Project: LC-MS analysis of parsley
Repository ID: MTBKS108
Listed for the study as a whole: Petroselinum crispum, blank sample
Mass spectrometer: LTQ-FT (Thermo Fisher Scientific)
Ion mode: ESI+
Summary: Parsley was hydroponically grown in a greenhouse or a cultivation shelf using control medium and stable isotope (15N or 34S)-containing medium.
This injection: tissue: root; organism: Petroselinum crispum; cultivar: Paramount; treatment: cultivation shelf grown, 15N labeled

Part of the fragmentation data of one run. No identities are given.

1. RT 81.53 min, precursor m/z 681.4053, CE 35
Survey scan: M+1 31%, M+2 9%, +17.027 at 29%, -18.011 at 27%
{"ions": [[663.5911, 15], [662.6165, 6], [649.7816, 4], [645.3658, 4], [637.4540, 6], [632.0373, 7], [623.6764, 4], [621.3475, 5], [619.6281, 100], [618.4648, 4], [607.5340, 22], [579.1931, 4], [563.5876, 4], [553.8184, 8], [507.3841, 4], [407.4012, 5], [301.2009, 5], [285.1657, 5]]}

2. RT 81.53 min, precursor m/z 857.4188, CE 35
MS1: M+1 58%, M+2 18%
{"ions": [[839.5679, 100], [838.6490, 34], [807.7015, 2], [781.5125, 21], [763.4348, 2], [727.4094, 37], [726.6671, 10], [709.5302, 24], [708.4259, 3], [695.5627, 46], [694.7889, 6], [547.4545, 25], [311.1867, 2]]}

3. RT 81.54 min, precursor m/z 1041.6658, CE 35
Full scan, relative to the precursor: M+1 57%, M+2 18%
{"ions": [[982.6829, 3], [706.4297, 18], [705.4565, 13], [646.4672, 2], [536.3746, 7], [535.3564, 6], [523.3291, 11], [522.3765, 93], [521.3384, 100], [505.3885, 3], [504.4536, 40], [503.4963, 43]]}

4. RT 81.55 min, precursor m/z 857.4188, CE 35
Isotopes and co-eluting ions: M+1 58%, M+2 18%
{"ions": [[840.5565, 23], [839.5212, 100], [825.6436, 2], [782.5869, 6], [781.4821, 10], [728.4015, 12], [727.4033, 25], [710.5940, 7], [709.4454, 19], [696.5181, 12], [695.5179, 34], [677.4857, 3], [548.4581, 6], [547.4768, 17]]}

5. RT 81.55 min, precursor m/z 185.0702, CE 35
{"ions": [[166.9824, 5], [124.9278, 27], [87.0048, 100], [72.0073, 2], [61.0539, 13]]}

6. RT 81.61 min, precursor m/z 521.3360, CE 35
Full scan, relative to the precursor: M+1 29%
{"ions": [[503.3961, 69], [185.0270, 100]]}

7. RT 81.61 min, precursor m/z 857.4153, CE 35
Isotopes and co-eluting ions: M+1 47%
{"ions": [[839.5677, 100], [838.6517, 36], [825.3133, 4], [807.6335, 3], [793.3871, 2], [781.6005, 23], [763.4023, 3], [727.5861, 36], [726.7556, 12], [709.4437, 32], [708.8248, 7], [695.4225, 63], [677.7008, 5], [623.4210, 3], [579.4390, 4], [547.4231, 33], [311.2446, 2]]}

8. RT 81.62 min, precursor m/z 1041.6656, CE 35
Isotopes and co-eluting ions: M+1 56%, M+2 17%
{"ions": [[983.7823, 2], [982.6809, 3], [706.4958, 18], [705.3786, 6], [536.2794, 7], [535.3344, 8], [523.3572, 12], [522.3882, 100], [521.3202, 89], [505.5262, 4], [504.4403, 44], [503.4352, 37]]}

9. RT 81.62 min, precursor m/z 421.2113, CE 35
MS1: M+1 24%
{"ions": [[403.3881, 96], [393.3330, 14], [385.3145, 35], [375.3384, 42], [359.3887, 8], [357.3148, 12], [341.3506, 9], [309.2491, 14], [291.0538, 27], [275.2244, 15], [273.1629, 100], [245.1498, 8], [237.0611, 9], [211.0725, 9], [209.0606, 13], [203.1141, 8], [193.0400, 9], [191.0211, 13]]}

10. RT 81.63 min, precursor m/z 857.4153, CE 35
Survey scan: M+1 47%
{"ions": [[840.5013, 25], [839.5170, 100], [825.4736, 3], [807.5193, 2], [782.5691, 6], [781.4656, 10], [763.6144, 2], [728.3354, 11], [727.3798, 28], [710.4822, 6], [709.4769, 20], [696.6090, 14], [695.5203, 37], [677.6643, 4], [548.3593, 5], [547.4963, 18]]}

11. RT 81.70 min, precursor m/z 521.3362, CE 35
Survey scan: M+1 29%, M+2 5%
{"ions": [[503.4564, 66], [185.0042, 100]]}

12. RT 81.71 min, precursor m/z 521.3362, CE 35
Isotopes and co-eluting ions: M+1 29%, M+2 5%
{"ions": [[504.5256, 21], [503.4717, 57], [186.1157, 6], [185.0203, 100]]}

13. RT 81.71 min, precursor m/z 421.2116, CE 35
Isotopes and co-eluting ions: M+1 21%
{"ions": [[403.3890, 100], [393.4323, 17], [385.3519, 30], [375.2747, 41], [357.3336, 15], [341.3401, 8], [309.2168, 17], [291.1360, 23], [275.1833, 14], [273.2301, 94], [245.2790, 10], [241.2627, 8], [237.1799, 8], [235.1230, 8], [209.1479, 12], [203.1968, 9], [193.1558, 10], [191.1729, 9]]}

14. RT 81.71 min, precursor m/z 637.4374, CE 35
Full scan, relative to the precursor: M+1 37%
{"ions": [[619.3965, 100], [605.5755, 6], [587.6160, 14], [587.0049, 7], [411.4319, 11]]}

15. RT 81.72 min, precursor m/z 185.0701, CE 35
{"ions": [[167.1281, 5], [124.9138, 30], [86.9994, 100], [72.0241, 2], [60.9691, 14]]}

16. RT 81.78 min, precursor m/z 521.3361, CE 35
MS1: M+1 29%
{"ions": [[503.4431, 68], [185.0338, 100], [184.1589, 5]]}

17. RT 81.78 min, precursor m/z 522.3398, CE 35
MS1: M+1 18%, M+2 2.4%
{"ions": [[504.5399, 24], [503.4771, 57], [186.0979, 7], [185.0637, 100]]}

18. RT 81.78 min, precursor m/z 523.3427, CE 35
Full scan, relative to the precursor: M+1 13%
{"ions": [[505.4350, 28], [504.4462, 80], [187.0559, 7], [186.0747, 25], [185.0476, 100]]}

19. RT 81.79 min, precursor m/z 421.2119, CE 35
{"ions": [[403.3271, 94], [402.4593, 18], [393.3785, 17], [385.2588, 28], [375.3810, 44], [357.3792, 14], [341.3521, 9], [309.2639, 13], [291.2629, 24], [275.1895, 15], [273.1569, 100], [237.2260, 8], [211.1620, 9], [209.0723, 15], [203.1263, 10], [193.1830, 8], [191.1355, 12], [163.0628, 9]]}

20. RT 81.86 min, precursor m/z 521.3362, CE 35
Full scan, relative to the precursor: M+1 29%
{"ions": [[504.4362, 25], [503.4556, 54], [186.0929, 7], [185.0355, 100]]}

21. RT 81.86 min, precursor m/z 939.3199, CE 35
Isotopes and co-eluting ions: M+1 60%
{"ions": [[936.7817, 30], [921.6148, 94], [920.7463, 100], [903.4980, 33], [895.5330, 32], [801.1943, 48], [793.9265, 38], [766.8795, 25], [760.7721, 33], [759.5678, 45], [694.6012, 30], [680.0030, 24], [662.1262, 56], [658.2999, 26], [542.1931, 68], [501.4594, 27], [497.9478, 27], [311.0490, 25]]}

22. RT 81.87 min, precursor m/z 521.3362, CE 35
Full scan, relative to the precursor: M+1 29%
{"ions": [[505.4678, 90], [504.5965, 32], [503.5555, 5], [463.3989, 3], [187.0825, 23], [186.0809, 38], [185.0228, 100]]}

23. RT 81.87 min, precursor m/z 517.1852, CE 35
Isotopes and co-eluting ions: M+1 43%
{"ions": [[499.4238, 14], [498.5759, 12], [329.0844, 2], [323.2237, 100], [295.2239, 3], [291.2369, 34], [198.9125, 2], [161.0665, 8]]}

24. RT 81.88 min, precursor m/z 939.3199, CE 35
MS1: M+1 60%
{"ions": [[921.9173, 40], [921.0563, 77], [917.0390, 61], [884.9944, 49], [819.5152, 43], [801.8250, 49], [791.9269, 54], [783.4540, 74], [775.3003, 77], [765.5940, 51], [758.0925, 44], [754.7647, 59], [662.2448, 100], [607.3176, 55], [586.1224, 47], [521.6858, 46], [497.4539, 42], [417.1587, 48]]}

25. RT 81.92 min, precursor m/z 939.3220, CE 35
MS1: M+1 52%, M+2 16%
{"ions": [[921.7252, 44], [920.5189, 76], [854.3283, 40], [823.6279, 30], [808.8902, 39], [800.0851, 100], [792.5051, 31], [786.5300, 31], [777.4330, 51], [684.9056, 35], [681.2731, 40], [680.1615, 42], [661.8707, 86], [608.4001, 81], [543.3873, 39], [542.1673, 59], [519.3402, 38], [417.4908, 32]]}

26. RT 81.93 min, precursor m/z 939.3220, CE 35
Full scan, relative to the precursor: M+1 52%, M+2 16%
{"ions": [[929.5972, 42], [922.5591, 42], [921.9036, 53], [921.1846, 100], [908.2902, 32], [904.0729, 47], [899.9752, 33], [865.6028, 38], [819.3099, 43], [809.3905, 57], [801.1069, 89], [775.4312, 28], [770.3602, 58], [720.9138, 26], [697.4538, 31], [681.3660, 34], [680.0640, 26], [543.3137, 32]]}

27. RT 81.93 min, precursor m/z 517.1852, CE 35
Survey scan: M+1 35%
{"ions": [[499.4372, 10], [473.2412, 3], [323.1562, 100], [291.2367, 34], [199.0504, 3], [161.1246, 6]]}

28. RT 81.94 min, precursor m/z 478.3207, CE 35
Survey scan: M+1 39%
{"ions": [[450.3932, 20], [449.3974, 53], [448.3521, 12], [435.4106, 34], [434.4345, 100], [433.3314, 5], [419.2912, 3], [407.4597, 4], [405.4163, 3], [330.2993, 13], [329.3031, 60], [314.3613, 3], [301.3092, 4], [300.2846, 7], [299.1998, 3], [286.2059, 5], [285.1586, 13], [258.2322, 5]]}

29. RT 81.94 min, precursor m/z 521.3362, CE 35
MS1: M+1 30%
{"ions": [[505.4374, 80], [504.4167, 38], [486.9766, 2], [477.3494, 2], [463.1865, 2], [187.0470, 18], [186.0786, 27], [185.0541, 100]]}

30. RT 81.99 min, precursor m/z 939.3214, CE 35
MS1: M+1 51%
{"ions": [[921.6830, 33], [920.8015, 61], [888.8018, 19], [879.7617, 17], [877.7466, 24], [819.5512, 34], [818.0709, 28], [813.9810, 17], [808.3947, 22], [800.9949, 23], [800.1887, 48], [755.5181, 22], [751.6445, 17], [697.6127, 19], [662.1832, 100], [607.3868, 18], [594.1302, 14], [542.1476, 64]]}

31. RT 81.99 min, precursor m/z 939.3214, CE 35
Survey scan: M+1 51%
{"ions": [[922.6227, 24], [921.5851, 49], [904.7851, 29], [903.9061, 54], [895.5804, 21], [867.5262, 30], [819.4484, 26], [818.8352, 22], [809.5067, 49], [801.2361, 100], [800.3444, 51], [791.5789, 32], [787.9225, 36], [783.1987, 40], [763.5566, 21], [750.1728, 23], [662.7831, 35], [557.4153, 24]]}

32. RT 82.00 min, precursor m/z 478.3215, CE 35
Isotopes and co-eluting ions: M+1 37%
{"ions": [[462.4031, 3], [450.4464, 18], [449.4262, 51], [448.3970, 14], [435.4048, 34], [434.3831, 100], [433.4959, 6], [419.4034, 3], [406.4493, 3], [405.3905, 3], [330.2890, 12], [329.2923, 56], [301.3011, 4], [300.2974, 9], [286.2345, 5], [285.1719, 16], [258.1960, 4]]}

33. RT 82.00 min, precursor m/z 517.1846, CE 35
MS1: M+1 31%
{"ions": [[499.8669, 3], [499.2651, 16], [498.3698, 12], [484.6876, 3], [481.4388, 2], [473.5266, 3], [472.3133, 3], [442.7874, 3], [329.2106, 6], [323.2611, 100], [291.1285, 33], [251.0846, 3], [160.9954, 7]]}

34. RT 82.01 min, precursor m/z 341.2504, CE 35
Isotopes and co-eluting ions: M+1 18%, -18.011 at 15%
{"ions": [[323.2659, 100], [305.2361, 3], [299.1629, 3], [247.2854, 6], [217.1037, 3], [203.0524, 2], [161.0797, 3], [149.1166, 2], [135.1176, 4], [121.0535, 4]]}

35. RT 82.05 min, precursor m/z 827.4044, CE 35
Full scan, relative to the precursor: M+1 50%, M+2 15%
{"ions": [[809.4875, 100], [808.4910, 31], [791.4012, 32], [733.5323, 9], [715.4576, 9], [697.4171, 7], [696.6566, 8], [679.4736, 11], [678.6462, 7], [661.6612, 11], [643.3698, 9], [515.4830, 8], [499.3202, 10], [483.4591, 6], [481.3929, 8], [415.4861, 6], [370.3863, 6], [311.2755, 28]]}

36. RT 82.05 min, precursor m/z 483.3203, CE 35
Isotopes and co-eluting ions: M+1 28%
{"ions": [[465.3589, 100], [185.0363, 30]]}

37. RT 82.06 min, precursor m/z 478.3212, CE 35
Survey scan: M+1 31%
{"ions": [[462.5489, 3], [450.4162, 17], [449.4500, 48], [448.4306, 11], [435.4774, 33], [434.3549, 100], [420.3887, 3], [419.4104, 3], [407.3829, 3], [406.3841, 3], [405.3281, 3], [330.3250, 11], [329.2581, 52], [301.3171, 5], [300.3064, 6], [286.1961, 5], [285.1498, 14], [258.1539, 4]]}

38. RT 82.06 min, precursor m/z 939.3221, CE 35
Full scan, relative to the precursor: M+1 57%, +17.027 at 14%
{"ions": [[923.3920, 100], [917.5972, 22], [904.5725, 28], [897.5175, 14], [895.8349, 11], [802.3292, 59], [784.4183, 29], [775.5667, 12], [768.5771, 11], [746.5806, 17], [710.0368, 21], [689.4811, 14], [681.3873, 18], [680.1088, 12], [664.5367, 15], [662.7719, 28], [620.0463, 11], [377.0568, 11]]}

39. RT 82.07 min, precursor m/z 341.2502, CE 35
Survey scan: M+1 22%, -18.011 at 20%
{"ions": [[323.2989, 100], [305.3326, 3], [299.2775, 3], [247.2706, 6], [231.1349, 3], [213.2294, 2], [175.1013, 2], [161.1027, 3], [149.0171, 3], [146.9926, 2], [135.0113, 4], [121.0334, 3], [109.1262, 3]]}

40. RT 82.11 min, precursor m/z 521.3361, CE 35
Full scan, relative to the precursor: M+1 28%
{"ions": [[503.4154, 67], [185.0260, 100]]}

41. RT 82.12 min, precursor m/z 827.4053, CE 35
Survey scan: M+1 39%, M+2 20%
{"ions": [[809.4108, 100], [808.6203, 41], [791.5417, 24], [790.3136, 12], [733.4443, 7], [715.3874, 13], [697.4396, 20], [679.5607, 9], [661.3911, 16], [643.5923, 15], [611.5566, 8], [539.4550, 7], [515.3527, 8], [481.4595, 12], [401.3152, 7], [365.3581, 7], [311.1910, 33], [310.3281, 17]]}

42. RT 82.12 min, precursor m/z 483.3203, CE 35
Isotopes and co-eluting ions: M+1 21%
{"ions": [[465.4737, 100], [185.0857, 37]]}

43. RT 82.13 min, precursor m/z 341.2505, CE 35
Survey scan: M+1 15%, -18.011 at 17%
{"ions": [[323.2544, 100], [305.3207, 3], [299.1506, 2], [247.2846, 6], [231.1700, 2], [217.1642, 2], [213.1961, 2], [161.1076, 2], [149.1193, 3], [147.0452, 2], [135.0293, 5], [121.1186, 3]]}

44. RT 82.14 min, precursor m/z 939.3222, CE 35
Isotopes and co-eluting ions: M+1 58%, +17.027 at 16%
{"ions": [[923.7587, 12], [922.6219, 22], [851.7146, 10], [849.6382, 14], [825.3788, 9], [820.5406, 10], [803.6993, 15], [802.3441, 100], [801.4626, 33], [797.5790, 12], [783.7863, 12], [770.9136, 11], [766.4553, 13], [682.1861, 22], [679.7249, 13], [664.0276, 11], [663.2796, 20], [579.7692, 12]]}

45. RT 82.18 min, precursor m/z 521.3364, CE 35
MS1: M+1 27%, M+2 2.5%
{"ions": [[503.4701, 76], [185.0292, 100]]}

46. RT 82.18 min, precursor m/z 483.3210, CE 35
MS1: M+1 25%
{"ions": [[465.3859, 100], [185.0578, 31]]}

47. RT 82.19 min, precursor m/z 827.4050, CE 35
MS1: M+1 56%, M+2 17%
{"ions": [[809.4925, 100], [808.6605, 46], [791.5909, 15], [765.4781, 7], [733.4409, 11], [697.3455, 14], [696.5926, 11], [679.5807, 8], [661.3570, 10], [643.4714, 13], [569.3834, 7], [499.4240, 11], [485.5912, 10], [481.2633, 14], [389.4232, 7], [371.2366, 7], [311.2265, 50], [279.1340, 7]]}

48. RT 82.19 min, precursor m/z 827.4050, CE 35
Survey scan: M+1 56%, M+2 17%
{"ions": [[810.3596, 39], [809.3335, 100], [795.3815, 4], [792.2998, 10], [791.4489, 26], [733.3752, 4], [715.4820, 6], [697.4440, 9], [679.1945, 5], [661.4943, 6], [643.3541, 6], [585.4111, 4], [583.7415, 4], [569.4332, 8], [499.4299, 4], [485.4425, 4], [481.3900, 7], [311.2263, 26]]}

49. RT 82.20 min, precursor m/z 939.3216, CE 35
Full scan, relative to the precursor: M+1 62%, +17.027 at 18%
{"ions": [[923.1894, 14], [922.3994, 28], [913.5156, 9], [904.2588, 11], [897.6604, 9], [836.4642, 15], [821.2908, 9], [820.2381, 27], [803.4137, 23], [802.1349, 100], [801.1191, 27], [798.1733, 20], [765.4969, 10], [719.4993, 10], [682.6796, 17], [672.3275, 10], [631.8606, 10], [361.3629, 9]]}

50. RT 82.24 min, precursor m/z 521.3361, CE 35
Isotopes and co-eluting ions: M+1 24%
{"ions": [[503.4153, 72], [185.0438, 100]]}

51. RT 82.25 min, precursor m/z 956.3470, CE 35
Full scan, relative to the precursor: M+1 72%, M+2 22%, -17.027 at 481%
{"ions": [[947.0917, 55], [939.0493, 22], [937.5027, 74], [924.7327, 25], [910.5632, 24], [851.9291, 33], [839.5174, 20], [825.5491, 55], [819.4714, 21], [808.5848, 27], [807.5553, 100], [744.5266, 19], [736.9260, 30], [725.6555, 17], [680.5834, 24], [679.1138, 26], [600.4865, 16], [535.5844, 15]]}

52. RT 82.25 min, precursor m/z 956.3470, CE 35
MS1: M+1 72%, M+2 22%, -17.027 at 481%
{"ions": [[939.7682, 46], [938.8532, 100], [936.2929, 32], [925.7117, 40], [924.1381, 32], [920.4461, 34], [840.8326, 37], [839.6728, 30], [835.7161, 40], [826.8959, 35], [813.3467, 29], [808.4625, 82], [788.4855, 30], [757.3994, 43], [739.1192, 38], [697.4604, 26], [680.5770, 48], [495.2933, 32]]}

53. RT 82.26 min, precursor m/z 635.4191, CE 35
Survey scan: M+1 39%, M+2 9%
{"ions": [[617.5663, 54], [616.5573, 24], [599.6855, 100], [598.8699, 12], [581.6548, 19], [575.6080, 32], [557.3872, 12], [539.5724, 13], [515.4638, 9], [487.5256, 15], [478.4064, 12], [461.4385, 10], [449.4434, 8], [427.5118, 11], [413.4617, 9], [401.2811, 8], [351.3528, 14], [289.2737, 26]]}

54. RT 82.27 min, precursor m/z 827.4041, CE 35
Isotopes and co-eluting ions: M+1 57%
{"ions": [[810.5410, 44], [809.4441, 100], [800.9704, 5], [792.6356, 6], [791.4940, 16], [751.5079, 5], [733.4904, 7], [715.4645, 6], [697.4510, 4], [661.4136, 8], [644.6806, 4], [570.5354, 5], [569.3543, 11], [501.5284, 5], [499.6903, 10], [499.0276, 5], [393.4742, 4], [311.2159, 20]]}

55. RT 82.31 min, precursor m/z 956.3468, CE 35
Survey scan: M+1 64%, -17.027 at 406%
{"ions": [[939.4690, 28], [938.5518, 15], [937.7277, 78], [903.8824, 23], [887.2299, 15], [879.8823, 20], [878.9199, 21], [825.6340, 26], [807.4825, 100], [800.9152, 21], [794.6108, 15], [771.7293, 14], [759.9158, 17], [679.4339, 14], [665.3542, 12], [662.3652, 17], [647.4800, 18], [544.0609, 14]]}

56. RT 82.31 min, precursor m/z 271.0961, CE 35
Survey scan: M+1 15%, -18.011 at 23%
{"ions": [[202.9975, 100]]}

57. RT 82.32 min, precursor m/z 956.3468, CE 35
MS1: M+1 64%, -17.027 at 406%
{"ions": [[939.9231, 62], [938.8374, 86], [913.4174, 49], [897.7065, 29], [896.6542, 21], [851.2695, 29], [837.7148, 22], [816.4470, 54], [808.7510, 100], [807.9574, 29], [800.7178, 38], [792.5688, 25], [663.9793, 24], [662.6952, 30], [648.8374, 30], [647.7519, 22], [532.1292, 25], [339.0952, 54]]}

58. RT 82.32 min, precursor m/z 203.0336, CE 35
{"ions": [[185.0355, 7], [174.9725, 100], [159.0363, 29], [147.0672, 29], [131.0617, 14]]}

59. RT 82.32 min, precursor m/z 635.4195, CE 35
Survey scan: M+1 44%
{"ions": [[617.5440, 59], [616.6021, 24], [615.9902, 11], [599.6591, 100], [598.5931, 14], [581.5872, 12], [575.6425, 37], [557.6422, 11], [539.4577, 10], [515.4525, 11], [487.5138, 17], [478.4821, 9], [461.5000, 18], [449.4642, 12], [439.5073, 11], [431.1909, 11], [351.2245, 16], [289.2393, 25]]}

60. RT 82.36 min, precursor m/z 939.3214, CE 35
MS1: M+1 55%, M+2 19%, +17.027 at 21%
{"ions": [[921.6213, 3], [920.5428, 5], [819.3108, 7], [818.2159, 17], [801.3292, 37], [800.2144, 100], [774.2640, 10], [772.4905, 2], [698.1715, 3], [681.3491, 7], [680.2385, 32], [663.3251, 2], [662.3878, 4], [654.2132, 3], [635.4564, 3], [634.3812, 5], [561.2250, 3]]}

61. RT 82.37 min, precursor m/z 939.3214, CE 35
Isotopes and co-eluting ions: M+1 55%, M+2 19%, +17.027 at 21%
{"ions": [[921.5009, 13], [903.3510, 8], [895.6339, 3], [885.5942, 5], [820.1568, 4], [819.2704, 23], [802.2650, 16], [801.2510, 100], [800.1880, 15], [797.4048, 6], [783.3386, 4], [775.3428, 6], [774.2359, 5], [773.3028, 5], [681.2931, 13], [680.4000, 7], [663.3309, 12], [543.4525, 5]]}

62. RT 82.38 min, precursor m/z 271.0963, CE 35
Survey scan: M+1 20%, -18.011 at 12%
{"ions": [[202.9989, 100]]}

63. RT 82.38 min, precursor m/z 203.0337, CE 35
{"ions": [[184.9717, 6], [174.9635, 100], [159.0161, 20], [147.0405, 25], [131.0647, 16]]}

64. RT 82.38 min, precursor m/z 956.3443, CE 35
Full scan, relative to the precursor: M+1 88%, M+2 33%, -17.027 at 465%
{"ions": [[938.5635, 21], [937.7181, 81], [925.0545, 17], [902.1913, 29], [884.8364, 20], [880.1009, 33], [808.4771, 27], [807.5568, 100], [788.9790, 37], [773.1006, 22], [750.0707, 21], [661.6877, 31], [648.3734, 26], [645.7904, 30], [637.2523, 18], [524.2225, 18], [367.3574, 21], [305.2956, 21]]}

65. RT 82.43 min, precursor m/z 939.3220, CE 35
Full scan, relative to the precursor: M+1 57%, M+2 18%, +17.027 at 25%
{"ions": [[920.7267, 5], [819.1883, 14], [818.3039, 14], [809.4847, 4], [801.2408, 49], [800.1877, 100], [774.3337, 5], [772.2066, 6], [698.4216, 6], [681.3328, 11], [680.2735, 31], [663.1711, 3], [662.2973, 3], [652.6027, 3], [634.4048, 4], [608.9219, 4], [542.5546, 4], [350.2601, 3]]}

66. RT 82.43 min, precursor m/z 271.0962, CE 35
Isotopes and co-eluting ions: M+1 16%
{"ions": [[202.9960, 100]]}

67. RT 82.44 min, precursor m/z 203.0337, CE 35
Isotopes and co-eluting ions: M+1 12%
{"ions": [[184.9759, 7], [174.9901, 100], [159.0351, 24], [146.9158, 26], [131.0664, 16]]}

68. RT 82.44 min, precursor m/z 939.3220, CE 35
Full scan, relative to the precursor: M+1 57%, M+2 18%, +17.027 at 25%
{"ions": [[922.5593, 5], [921.3573, 22], [903.5528, 5], [820.4807, 12], [819.3779, 24], [809.7220, 11], [802.2979, 19], [801.3434, 100], [800.6891, 50], [797.3442, 5], [775.4077, 11], [773.7507, 12], [681.3098, 36], [680.3315, 9], [663.3188, 18], [635.2260, 8], [634.4302, 8], [543.3184, 5]]}

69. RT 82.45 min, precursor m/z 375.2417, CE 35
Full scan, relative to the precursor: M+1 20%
{"ions": [[357.2685, 100], [347.2698, 7], [343.3120, 51], [339.3656, 9], [331.2809, 7], [329.2861, 5], [325.2961, 30], [315.2508, 7], [313.2331, 26], [303.3377, 4], [297.3389, 3], [295.2510, 5], [287.2902, 3], [283.1815, 7], [259.2507, 4], [231.1928, 4], [221.1866, 4], [203.1040, 27]]}

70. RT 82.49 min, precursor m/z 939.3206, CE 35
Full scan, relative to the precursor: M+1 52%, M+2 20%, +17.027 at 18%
{"ions": [[921.4799, 7], [920.6186, 14], [874.2690, 5], [863.0413, 4], [855.6238, 4], [838.7137, 3], [819.4032, 6], [818.2133, 15], [801.4123, 43], [800.3082, 100], [786.6212, 3], [775.6829, 3], [774.5460, 11], [772.3480, 3], [681.3438, 5], [680.3167, 19], [560.4692, 4], [380.1201, 3]]}

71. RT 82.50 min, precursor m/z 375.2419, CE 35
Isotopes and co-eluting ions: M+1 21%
{"ions": [[357.2689, 100], [347.2709, 6], [343.3263, 51], [339.2870, 12], [331.2936, 8], [329.3205, 5], [325.2397, 30], [315.2910, 5], [313.2953, 27], [297.2121, 4], [295.3165, 5], [291.3519, 11], [287.2817, 4], [283.1633, 5], [259.2030, 3], [231.2476, 4], [221.1935, 4], [203.1826, 25]]}

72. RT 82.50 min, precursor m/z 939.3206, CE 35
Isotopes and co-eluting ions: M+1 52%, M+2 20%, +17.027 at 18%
{"ions": [[922.5086, 33], [921.4140, 24], [911.8599, 11], [904.6319, 14], [893.5085, 9], [819.2099, 9], [809.5043, 19], [802.3594, 32], [801.4090, 100], [800.6998, 45], [791.5117, 9], [788.4557, 10], [775.0819, 15], [684.6755, 7], [681.3060, 26], [680.0942, 18], [663.2621, 21], [565.2206, 9]]}

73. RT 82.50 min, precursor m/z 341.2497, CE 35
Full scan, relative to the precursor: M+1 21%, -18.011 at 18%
{"ions": [[323.2761, 100], [305.3410, 3], [247.3091, 6], [231.1625, 2], [217.0771, 2], [213.1061, 3], [160.9756, 2], [149.1218, 3], [147.0183, 2], [135.0996, 4], [120.9952, 4], [109.1122, 2]]}

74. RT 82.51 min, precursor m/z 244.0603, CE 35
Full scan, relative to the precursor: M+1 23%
{"ions": [[229.2014, 42], [227.0896, 25], [226.1553, 100], [216.2113, 54], [215.1207, 12], [211.9679, 17], [203.0991, 39], [202.1086, 34], [201.1114, 21], [198.1301, 18], [188.1505, 21], [186.0928, 26], [184.0465, 24], [173.1970, 24], [160.1935, 21], [155.0677, 13], [146.1698, 24], [112.9395, 14]]}
